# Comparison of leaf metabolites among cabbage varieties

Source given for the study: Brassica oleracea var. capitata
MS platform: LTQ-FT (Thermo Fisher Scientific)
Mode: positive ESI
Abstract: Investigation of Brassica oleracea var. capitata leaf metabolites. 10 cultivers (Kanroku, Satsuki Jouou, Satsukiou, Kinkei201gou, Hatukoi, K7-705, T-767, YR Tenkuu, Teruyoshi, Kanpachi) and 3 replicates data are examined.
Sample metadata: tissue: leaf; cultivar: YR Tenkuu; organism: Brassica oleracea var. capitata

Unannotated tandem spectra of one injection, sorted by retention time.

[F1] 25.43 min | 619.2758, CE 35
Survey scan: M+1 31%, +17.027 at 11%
m/z (Th) | INTENSITY (%)
--- | ---
287.162 | 2
452.308 | 32
460.227 | 4
496.135 | 4
575.182 | 100
601.176 | 91

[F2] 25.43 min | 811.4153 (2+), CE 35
m/z (Th) | INTENSITY (%)
--- | ---
666.191 | 14
666.926 | 5
680.121 | 57
680.990 | 15
722.671 | 12
723.547 | 5
736.327 | 33
737.000 | 100
737.965 | 5
788.138 | 20
788.933 | 7
793.540 | 11
802.019 | 6
994.364 | 4
1065.476 | 6
1066.431 | 8
1164.539 | 12
1165.548 | 14
1166.547 | 5
1221.549 | 4
1222.658 | 8
1223.607 | 3

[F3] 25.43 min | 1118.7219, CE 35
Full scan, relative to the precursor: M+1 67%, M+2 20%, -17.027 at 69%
m/z (Th) | INTENSITY (%)
--- | ---
568.364 | 21
775.774 | 40
954.781 | 56
971.334 | 55
998.826 | 60
1020.524 | 100

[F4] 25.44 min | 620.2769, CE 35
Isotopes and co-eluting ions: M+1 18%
m/z (Th) | INTENSITY (%)
--- | ---
452.238 | 25
453.216 | 34
460.272 | 3
461.379 | 3
496.018 | 2
497.100 | 3
575.202 | 43
576.219 | 100
601.314 | 44
602.290 | 86

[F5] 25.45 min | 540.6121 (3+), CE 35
m/z (Th) | INTENSITY (%)
--- | ---
206.990 | 15
294.434 | 100
346.417 | 44
359.318 | 83
420.314 | 25
439.792 | 27
440.636 | 22
453.375 | 30
454.332 | 51
479.509 | 26
482.482 | 15
483.129 | 21
484.559 | 34
489.289 | 35
490.139 | 37
511.434 | 21
518.257 | 68
522.379 | 60
523.363 | 23
609.449 | 27
736.374 | 68
737.108 | 51

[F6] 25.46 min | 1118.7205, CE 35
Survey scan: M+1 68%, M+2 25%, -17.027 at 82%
m/z (Th) | INTENSITY (%)
--- | ---
756.183 | 18
900.432 | 35
910.747 | 63
979.060 | 100
1100.627 | 24

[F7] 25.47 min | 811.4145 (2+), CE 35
m/z (Th) | INTENSITY (%)
--- | ---
665.900 | 4
666.606 | 6
680.108 | 39
680.955 | 13
722.730 | 11
723.436 | 4
736.675 | 100
737.426 | 25
788.268 | 16
789.174 | 3
793.098 | 5
793.828 | 4
801.886 | 6
994.581 | 4
995.574 | 3
1065.517 | 5
1066.515 | 5
1164.538 | 13
1165.565 | 13
1166.598 | 4
1221.658 | 4
1222.621 | 5

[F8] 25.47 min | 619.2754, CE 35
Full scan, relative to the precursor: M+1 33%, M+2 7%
m/z (Th) | INTENSITY (%)
--- | ---
452.188 | 36
460.234 | 4
575.173 | 100
601.198 | 91

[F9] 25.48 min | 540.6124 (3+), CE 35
m/z (Th) | INTENSITY (%)
--- | ---
180.218 | 14
211.151 | 6
256.077 | 6
287.385 | 5
326.824 | 6
336.084 | 6
338.967 | 4
411.373 | 20
419.974 | 5
424.209 | 23
427.494 | 15
440.883 | 23
463.655 | 28
467.352 | 44
470.061 | 24
482.071 | 100
504.794 | 11
521.733 | 43
522.340 | 21
526.408 | 13
557.893 | 18
772.647 | 26

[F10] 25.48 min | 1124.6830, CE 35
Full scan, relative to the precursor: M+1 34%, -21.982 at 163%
m/z (Th) | INTENSITY (%)
--- | ---
864.615 | 2
898.554 | 2
994.671 | 7
995.704 | 7
1037.613 | 4
1038.641 | 4
1062.668 | 2
1065.643 | 100
1066.648 | 100
1095.695 | 4
1096.662 | 4
1105.624 | 23
1106.630 | 27

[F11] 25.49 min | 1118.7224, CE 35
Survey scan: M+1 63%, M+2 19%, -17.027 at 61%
m/z (Th) | INTENSITY (%)
--- | ---
499.234 | 28
733.503 | 34
893.041 | 100
908.514 | 11
909.308 | 32

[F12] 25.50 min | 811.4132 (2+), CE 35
m/z (Th) | INTENSITY (%)
--- | ---
665.866 | 7
666.584 | 11
680.140 | 48
680.970 | 15
722.781 | 13
727.652 | 7
736.700 | 100
737.386 | 21
738.011 | 3
788.055 | 11
788.674 | 17
793.296 | 7
794.061 | 7
801.942 | 4
994.359 | 4
1065.574 | 7
1066.553 | 8
1164.629 | 16
1165.605 | 15
1166.659 | 5
1221.618 | 6
1222.597 | 8

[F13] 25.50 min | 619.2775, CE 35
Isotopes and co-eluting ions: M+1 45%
m/z (Th) | INTENSITY (%)
--- | ---
287.169 | 4
341.363 | 2
452.263 | 37
460.199 | 6
478.116 | 2
496.017 | 3
575.107 | 100
582.958 | 2
601.218 | 98
607.038 | 2

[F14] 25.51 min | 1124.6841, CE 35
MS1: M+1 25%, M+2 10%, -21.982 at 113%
m/z (Th) | INTENSITY (%)
--- | ---
863.396 | 2
864.542 | 2
898.484 | 2
994.559 | 5
995.674 | 7
1037.775 | 4
1038.701 | 4
1065.694 | 81
1066.673 | 100
1095.696 | 2
1096.713 | 4
1105.710 | 18
1106.675 | 25

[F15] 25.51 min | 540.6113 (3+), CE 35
m/z (Th) | INTENSITY (%)
--- | ---
185.001 | 6
197.273 | 4
243.184 | 6
347.237 | 3
361.290 | 8
395.217 | 3
453.578 | 5
454.246 | 3
497.307 | 11
498.427 | 6
522.472 | 4
526.351 | 18
543.819 | 4
672.748 | 10
680.081 | 19
697.479 | 6
736.724 | 100
737.474 | 5
780.136 | 5
1038.461 | 4

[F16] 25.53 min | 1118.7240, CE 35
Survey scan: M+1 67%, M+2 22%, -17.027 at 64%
m/z (Th) | INTENSITY (%)
--- | ---
470.311 | 26
668.719 | 32
731.298 | 100
751.497 | 11
810.768 | 88
894.195 | 14
1021.742 | 38

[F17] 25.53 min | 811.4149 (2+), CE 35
m/z (Th) | INTENSITY (%)
--- | ---
666.193 | 10
666.958 | 5
680.158 | 48
680.859 | 13
722.732 | 10
723.576 | 4
727.721 | 3
728.423 | 4
736.727 | 100
737.472 | 16
788.241 | 17
788.989 | 7
793.523 | 9
801.866 | 4
995.427 | 3
1065.504 | 6
1066.533 | 6
1164.524 | 10
1165.551 | 13
1166.513 | 5
1221.509 | 4
1222.569 | 5

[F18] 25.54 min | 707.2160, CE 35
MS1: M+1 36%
m/z (Th) | INTENSITY (%)
--- | ---
207.161 | 23
321.067 | 9
339.073 | 61
351.157 | 11
369.127 | 100
544.790 | 3

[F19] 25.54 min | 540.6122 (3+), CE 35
m/z (Th) | INTENSITY (%)
--- | ---
191.204 | 6
195.131 | 23
282.236 | 19
291.312 | 38
293.559 | 15
303.096 | 39
377.980 | 28
404.842 | 40
406.744 | 53
410.037 | 24
419.325 | 61
488.265 | 29
497.037 | 69
499.540 | 35
512.298 | 8
522.096 | 100
523.041 | 15
679.915 | 65
736.482 | 68
795.523 | 23
1136.701 | 35

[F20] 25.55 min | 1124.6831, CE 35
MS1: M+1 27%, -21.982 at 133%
m/z (Th) | INTENSITY (%)
--- | ---
863.612 | 3
994.674 | 5
995.661 | 6
1038.586 | 3
1065.694 | 59
1066.664 | 100
1095.784 | 2
1096.682 | 3
1105.784 | 16
1106.782 | 21

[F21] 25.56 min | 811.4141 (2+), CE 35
m/z (Th) | INTENSITY (%)
--- | ---
456.261 | 4
666.031 | 18
680.116 | 65
681.026 | 8
722.709 | 16
723.417 | 3
727.637 | 6
736.328 | 61
737.069 | 100
787.861 | 11
788.596 | 15
793.209 | 8
794.008 | 8
801.862 | 8
1065.542 | 9
1066.581 | 6
1164.603 | 24
1165.620 | 13
1166.675 | 4
1221.548 | 8
1222.557 | 8
1223.611 | 3

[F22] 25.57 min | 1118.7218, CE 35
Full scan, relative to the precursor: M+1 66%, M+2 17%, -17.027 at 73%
m/z (Th) | INTENSITY (%)
--- | ---
555.877 | 54
751.377 | 90
877.385 | 26
895.297 | 83
908.305 | 51
1092.164 | 33
1101.302 | 100

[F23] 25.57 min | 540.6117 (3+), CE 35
m/z (Th) | INTENSITY (%)
--- | ---
213.362 | 35
223.252 | 17
242.960 | 29
303.004 | 12
310.340 | 19
334.445 | 21
378.230 | 40
378.964 | 16
397.135 | 20
411.370 | 18
422.031 | 19
441.308 | 19
460.202 | 20
478.913 | 22
482.998 | 19
493.499 | 24
496.551 | 100
522.297 | 67
523.211 | 20
525.486 | 42
719.083 | 18
735.917 | 40

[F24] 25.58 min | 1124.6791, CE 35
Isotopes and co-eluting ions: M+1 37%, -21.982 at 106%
m/z (Th) | INTENSITY (%)
--- | ---
863.488 | 2
898.656 | 2
994.600 | 6
995.610 | 7
1037.659 | 3
1038.696 | 5
1065.684 | 100
1066.654 | 95
1095.695 | 3
1096.789 | 3
1105.691 | 22
1106.659 | 24

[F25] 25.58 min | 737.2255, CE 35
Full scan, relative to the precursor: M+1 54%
m/z (Th) | INTENSITY (%)
--- | ---
207.047 | 10
351.119 | 14
369.040 | 100
666.938 | 3
680.797 | 3

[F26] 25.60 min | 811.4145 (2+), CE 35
m/z (Th) | INTENSITY (%)
--- | ---
666.156 | 17
666.912 | 4
680.124 | 58
680.973 | 13
722.702 | 14
727.533 | 4
728.168 | 6
736.383 | 57
737.030 | 100
788.212 | 23
789.005 | 7
793.141 | 9
794.058 | 8
801.824 | 5
994.555 | 6
1065.539 | 9
1066.553 | 5
1164.588 | 16
1165.569 | 14
1166.564 | 4
1221.604 | 7
1222.565 | 6

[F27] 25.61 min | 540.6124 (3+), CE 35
m/z (Th) | INTENSITY (%)
--- | ---
295.182 | 40
351.248 | 54
364.984 | 100
419.090 | 70
424.981 | 54
441.455 | 36
453.125 | 23
463.410 | 49
471.554 | 49
472.184 | 34
479.455 | 41
480.358 | 25
481.411 | 27
483.032 | 26
493.619 | 40
495.322 | 24
496.166 | 97
497.388 | 84
516.981 | 95
522.573 | 82
557.742 | 29
807.747 | 50

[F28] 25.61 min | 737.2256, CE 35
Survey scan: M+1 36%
m/z (Th) | INTENSITY (%)
--- | ---
207.137 | 16
351.077 | 12
369.015 | 100
575.640 | 2
682.674 | 2

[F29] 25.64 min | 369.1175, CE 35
m/z (Th) | INTENSITY (%)
--- | ---
175.113 | 3
207.057 | 100
291.081 | 4
351.028 | 55

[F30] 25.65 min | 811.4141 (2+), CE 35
m/z (Th) | INTENSITY (%)
--- | ---
666.092 | 13
667.070 | 3
680.100 | 55
681.028 | 12
722.701 | 13
723.369 | 3
727.761 | 3
736.642 | 100
737.468 | 21
787.849 | 11
788.616 | 18
793.649 | 7
794.569 | 3
801.819 | 7
994.459 | 3
1065.466 | 8
1066.567 | 4
1164.511 | 15
1165.564 | 14
1166.646 | 4
1221.607 | 7
1222.577 | 4

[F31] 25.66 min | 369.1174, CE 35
m/z (Th) | INTENSITY (%)
--- | ---
175.128 | 3
207.106 | 100
291.052 | 4
351.049 | 60

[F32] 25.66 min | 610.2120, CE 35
m/z (Th) | INTENSITY (%)
--- | ---
195.073 | 11
236.254 | 7
365.213 | 8
366.363 | 6
368.192 | 11
397.237 | 96
398.230 | 23
434.158 | 2
436.093 | 13
437.134 | 2
448.183 | 100
449.223 | 26
577.318 | 22
578.393 | 7
592.306 | 3

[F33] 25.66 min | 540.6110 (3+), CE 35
m/z (Th) | INTENSITY (%)
--- | ---
309.445 | 9
314.430 | 9
340.981 | 15
350.118 | 58
377.817 | 26
407.094 | 15
408.167 | 16
415.194 | 13
419.281 | 27
430.570 | 19
455.080 | 18
478.841 | 36
481.136 | 8
482.868 | 38
494.248 | 39
495.187 | 19
496.374 | 72
497.307 | 46
498.157 | 45
522.833 | 100
524.416 | 10
1221.526 | 15

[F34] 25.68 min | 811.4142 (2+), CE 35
m/z (Th) | INTENSITY (%)
--- | ---
308.195 | 3
665.843 | 6
666.640 | 7
680.064 | 43
681.010 | 8
722.438 | 6
723.045 | 7
727.561 | 3
728.526 | 4
736.645 | 100
737.441 | 12
788.127 | 17
793.659 | 9
801.952 | 4
995.445 | 4
1065.474 | 8
1066.560 | 5
1164.550 | 15
1165.523 | 12
1166.556 | 5
1221.519 | 4
1222.518 | 6

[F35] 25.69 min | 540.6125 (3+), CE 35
m/z (Th) | INTENSITY (%)
--- | ---
285.232 | 46
293.159 | 34
327.421 | 34
406.305 | 67
456.888 | 25
479.992 | 57
481.551 | 25
482.233 | 46
483.835 | 26
490.996 | 93
495.019 | 33
496.063 | 79
497.230 | 56
504.243 | 37
507.316 | 43
519.831 | 100
522.392 | 100
580.796 | 24
736.604 | 82
750.488 | 40
808.443 | 28
809.646 | 42

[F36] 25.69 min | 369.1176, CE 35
m/z (Th) | INTENSITY (%)
--- | ---
175.040 | 4
207.118 | 100
291.124 | 6
333.103 | 2
351.098 | 56

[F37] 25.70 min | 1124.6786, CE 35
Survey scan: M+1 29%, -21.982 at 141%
m/z (Th) | INTENSITY (%)
--- | ---
994.580 | 6
995.603 | 7
1037.725 | 2
1038.701 | 3
1065.689 | 65
1066.663 | 100
1095.661 | 3
1096.678 | 4
1105.722 | 16
1106.666 | 26

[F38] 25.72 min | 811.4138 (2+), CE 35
m/z (Th) | INTENSITY (%)
--- | ---
308.182 | 3
666.111 | 11
666.968 | 4
680.130 | 43
680.987 | 8
722.648 | 13
723.337 | 3
736.617 | 100
737.604 | 20
780.198 | 3
787.827 | 6
788.600 | 17
793.497 | 7
801.523 | 3
994.487 | 3
1065.486 | 7
1066.549 | 6
1164.597 | 13
1165.606 | 12
1166.591 | 4
1221.543 | 4
1222.657 | 4

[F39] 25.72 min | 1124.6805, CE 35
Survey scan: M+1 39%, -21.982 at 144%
m/z (Th) | INTENSITY (%)
--- | ---
994.635 | 4
995.683 | 6
1038.636 | 4
1065.655 | 44
1066.639 | 100
1095.691 | 2
1096.761 | 3
1105.789 | 11
1106.675 | 25

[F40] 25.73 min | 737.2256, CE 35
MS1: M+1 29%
m/z (Th) | INTENSITY (%)
--- | ---
207.162 | 16
351.095 | 16
369.163 | 100
574.466 | 6
575.239 | 6
680.154 | 3

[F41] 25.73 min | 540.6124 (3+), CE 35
m/z (Th) | INTENSITY (%)
--- | ---
243.174 | 17
281.285 | 10
297.104 | 16
323.335 | 37
358.230 | 29
378.955 | 30
396.391 | 9
424.091 | 23
429.068 | 20
435.213 | 15
442.567 | 80
477.172 | 17
482.303 | 19
491.353 | 100
494.320 | 5
496.299 | 22
496.925 | 50
506.414 | 18
523.350 | 51
566.324 | 22
736.208 | 38
737.167 | 17

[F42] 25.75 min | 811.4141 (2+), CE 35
m/z (Th) | INTENSITY (%)
--- | ---
666.150 | 11
666.978 | 3
679.850 | 17
680.453 | 40
722.658 | 13
723.692 | 3
727.776 | 4
728.383 | 4
736.629 | 100
737.447 | 26
788.202 | 18
789.058 | 4
793.616 | 8
801.725 | 6
994.380 | 3
995.401 | 3
1065.500 | 8
1066.545 | 5
1164.571 | 17
1165.677 | 15
1221.491 | 6
1222.580 | 5

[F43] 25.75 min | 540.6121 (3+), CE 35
m/z (Th) | INTENSITY (%)
--- | ---
327.152 | 36
342.355 | 24
351.299 | 28
372.112 | 22
395.311 | 10
397.092 | 7
412.912 | 10
419.152 | 6
433.419 | 37
476.333 | 24
481.407 | 12
483.189 | 23
496.004 | 22
497.380 | 61
498.940 | 12
512.475 | 3
522.224 | 38
523.157 | 100
531.745 | 58
872.870 | 32

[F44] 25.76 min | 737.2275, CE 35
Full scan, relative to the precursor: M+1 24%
m/z (Th) | INTENSITY (%)
--- | ---
207.156 | 9
234.958 | 2
351.079 | 15
369.008 | 100
574.392 | 3
700.990 | 2
718.584 | 2

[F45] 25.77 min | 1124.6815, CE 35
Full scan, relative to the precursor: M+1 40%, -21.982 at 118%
m/z (Th) | INTENSITY (%)
--- | ---
863.590 | 2
864.615 | 2
994.591 | 8
995.604 | 7
1037.730 | 3
1038.681 | 4
1065.703 | 96
1066.665 | 100
1095.748 | 3
1096.780 | 4
1105.736 | 20
1106.757 | 26

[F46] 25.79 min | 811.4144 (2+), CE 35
m/z (Th) | INTENSITY (%)
--- | ---
666.153 | 12
666.944 | 4
679.802 | 22
680.471 | 43
722.638 | 14
727.760 | 4
736.636 | 100
737.382 | 19
737.986 | 4
788.085 | 16
788.950 | 3
793.243 | 8
794.071 | 4
801.759 | 6
994.443 | 3
1065.510 | 7
1066.427 | 5
1164.527 | 17
1165.632 | 9
1166.594 | 4
1221.625 | 6
1222.578 | 4

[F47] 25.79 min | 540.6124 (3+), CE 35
m/z (Th) | INTENSITY (%)
--- | ---
257.128 | 3
259.151 | 4
265.190 | 3
311.303 | 4
359.631 | 4
379.392 | 6
383.674 | 5
419.236 | 7
443.335 | 6
485.997 | 5
491.626 | 8
495.291 | 3
499.002 | 3
505.195 | 4
509.906 | 5
513.201 | 4
523.193 | 4
665.820 | 14
680.340 | 5
724.174 | 4
736.792 | 100
738.533 | 3

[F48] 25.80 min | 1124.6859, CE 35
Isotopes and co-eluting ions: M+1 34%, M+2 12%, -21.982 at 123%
m/z (Th) | INTENSITY (%)
--- | ---
994.542 | 3
995.590 | 8
1038.625 | 4
1065.641 | 56
1066.607 | 100
1096.735 | 3
1105.723 | 13
1106.652 | 23

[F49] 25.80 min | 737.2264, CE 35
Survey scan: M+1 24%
m/z (Th) | INTENSITY (%)
--- | ---
207.257 | 12
351.073 | 11
369.090 | 100
574.639 | 4
575.494 | 3
639.302 | 3
680.509 | 14
719.209 | 4
720.783 | 2

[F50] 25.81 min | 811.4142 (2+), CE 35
m/z (Th) | INTENSITY (%)
--- | ---
308.237 | 3
665.878 | 5
666.540 | 8
680.140 | 52
681.023 | 11
722.708 | 13
727.744 | 5
736.612 | 100
737.403 | 18
788.164 | 19
788.998 | 5
793.635 | 5
801.754 | 5
994.471 | 4
995.441 | 3
1065.492 | 8
1066.524 | 4
1164.602 | 13
1165.592 | 14
1166.551 | 3
1221.566 | 6
1222.604 | 5

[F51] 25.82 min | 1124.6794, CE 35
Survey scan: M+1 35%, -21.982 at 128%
m/z (Th) | INTENSITY (%)
--- | ---
863.523 | 3
864.631 | 2
994.603 | 5
995.719 | 7
1037.630 | 2
1038.614 | 4
1065.614 | 70
1066.627 | 100
1095.594 | 2
1096.623 | 4
1105.631 | 16
1106.618 | 25

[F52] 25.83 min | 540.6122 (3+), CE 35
m/z (Th) | INTENSITY (%)
--- | ---
187.283 | 36
253.243 | 28
284.737 | 28
382.156 | 31
385.225 | 27
419.555 | 17
448.114 | 34
451.099 | 41
455.418 | 21
473.174 | 28
479.114 | 38
485.417 | 75
495.055 | 44
497.399 | 100
505.852 | 52
513.513 | 17
519.421 | 42
522.937 | 70
526.335 | 52
698.050 | 23
736.294 | 82
808.555 | 32

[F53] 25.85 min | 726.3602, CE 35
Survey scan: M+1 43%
m/z (Th) | INTENSITY (%)
--- | ---
264.081 | 15
466.234 | 18
489.576 | 17
514.534 | 28
525.918 | 21
564.536 | 46
605.360 | 16
608.990 | 65
627.257 | 40
628.361 | 22
636.009 | 31
644.290 | 43
645.324 | 31
653.238 | 100
660.050 | 73
667.365 | 26
668.942 | 43
680.179 | 30
682.348 | 25
686.015 | 47
707.108 | 45
708.216 | 37

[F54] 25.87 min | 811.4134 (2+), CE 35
m/z (Th) | INTENSITY (%)
--- | ---
665.839 | 10
666.639 | 8
679.821 | 26
680.540 | 37
722.727 | 13
727.687 | 6
736.643 | 100
737.448 | 22
788.094 | 19
788.873 | 4
793.343 | 6
794.016 | 4
801.832 | 7
994.489 | 3
995.643 | 3
1065.521 | 10
1066.549 | 5
1164.578 | 16
1165.564 | 15
1166.603 | 3
1221.545 | 7
1222.561 | 5

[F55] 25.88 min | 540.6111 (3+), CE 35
m/z (Th) | INTENSITY (%)
--- | ---
292.161 | 37
360.042 | 31
379.170 | 40
401.812 | 49
426.281 | 43
427.362 | 30
436.368 | 30
451.262 | 32
453.599 | 29
455.277 | 100
472.064 | 47
483.827 | 80
495.690 | 67
496.401 | 56
497.386 | 33
499.501 | 33
507.455 | 37
509.629 | 58
522.462 | 36
523.661 | 36
531.703 | 41
736.167 | 85

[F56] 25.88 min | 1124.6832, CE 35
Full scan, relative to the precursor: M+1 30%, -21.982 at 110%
m/z (Th) | INTENSITY (%)
--- | ---
994.620 | 8
995.616 | 6
1037.669 | 3
1038.633 | 4
1065.697 | 100
1066.630 | 86
1095.609 | 3
1096.698 | 3
1105.684 | 21
1106.663 | 23

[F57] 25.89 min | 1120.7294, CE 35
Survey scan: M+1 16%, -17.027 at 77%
m/z (Th) | INTENSITY (%)
--- | ---
561.102 | 8
593.541 | 7
671.318 | 16
678.358 | 31
777.710 | 24
878.101 | 56
879.277 | 9
890.034 | 18
894.392 | 10
912.500 | 37
930.749 | 18
932.765 | 30
948.328 | 10
964.677 | 19
989.948 | 100
994.307 | 47
1004.920 | 27
1007.527 | 14
1010.634 | 24
1062.744 | 20
1078.073 | 23
1093.724 | 38

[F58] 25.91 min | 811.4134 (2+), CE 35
m/z (Th) | INTENSITY (%)
--- | ---
308.211 | 3
665.842 | 6
666.596 | 7
680.089 | 50
680.981 | 9
722.643 | 12
723.462 | 3
727.937 | 6
736.657 | 100
737.478 | 18
788.553 | 18
793.673 | 8
801.953 | 3
994.466 | 4
1065.461 | 5
1066.589 | 6
1164.505 | 12
1165.571 | 14
1166.704 | 5
1221.570 | 6
1222.597 | 5
1223.590 | 2

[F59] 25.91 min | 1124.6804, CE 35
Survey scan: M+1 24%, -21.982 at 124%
m/z (Th) | INTENSITY (%)
--- | ---
863.472 | 3
994.527 | 8
995.668 | 7
1037.649 | 4
1038.649 | 4
1065.669 | 100
1066.649 | 92
1095.606 | 4
1096.636 | 3
1105.668 | 22
1106.666 | 22

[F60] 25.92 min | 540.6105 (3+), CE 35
m/z (Th) | INTENSITY (%)
--- | ---
179.082 | 13
197.346 | 16
323.212 | 30
327.246 | 41
331.216 | 13
366.662 | 31
384.124 | 11
389.287 | 37
394.133 | 19
409.210 | 12
419.491 | 21
427.322 | 25
453.616 | 29
455.407 | 100
482.819 | 63
483.440 | 32
494.797 | 56
522.288 | 41
524.236 | 14
626.216 | 52
722.304 | 24
736.457 | 20

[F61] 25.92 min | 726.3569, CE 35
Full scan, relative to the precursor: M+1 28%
m/z (Th) | INTENSITY (%)
--- | ---
392.331 | 42
427.195 | 12
435.128 | 19
443.534 | 44
477.098 | 32
508.310 | 11
513.772 | 21
564.265 | 39
578.702 | 29
583.233 | 16
609.356 | 55
627.545 | 100
628.514 | 19
637.250 | 16
654.312 | 41
656.212 | 20
665.740 | 11
667.346 | 19
685.409 | 48
690.560 | 42
706.450 | 40
708.125 | 75

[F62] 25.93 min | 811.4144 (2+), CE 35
m/z (Th) | INTENSITY (%)
--- | ---
665.870 | 6
666.525 | 11
680.142 | 45
680.879 | 11
681.527 | 4
722.695 | 13
723.463 | 3
727.757 | 3
736.687 | 100
737.449 | 20
788.380 | 20
793.279 | 7
794.147 | 6
994.419 | 3
995.436 | 2
1065.504 | 5
1066.503 | 5
1164.556 | 14
1165.574 | 14
1166.676 | 4
1221.655 | 5
1222.670 | 6

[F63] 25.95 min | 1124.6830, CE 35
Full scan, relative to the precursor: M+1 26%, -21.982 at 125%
m/z (Th) | INTENSITY (%)
--- | ---
863.584 | 3
864.554 | 2
994.601 | 8
995.739 | 6
1037.737 | 3
1038.863 | 3
1065.606 | 100
1066.625 | 97
1095.569 | 3
1096.746 | 4
1105.666 | 23
1106.634 | 24
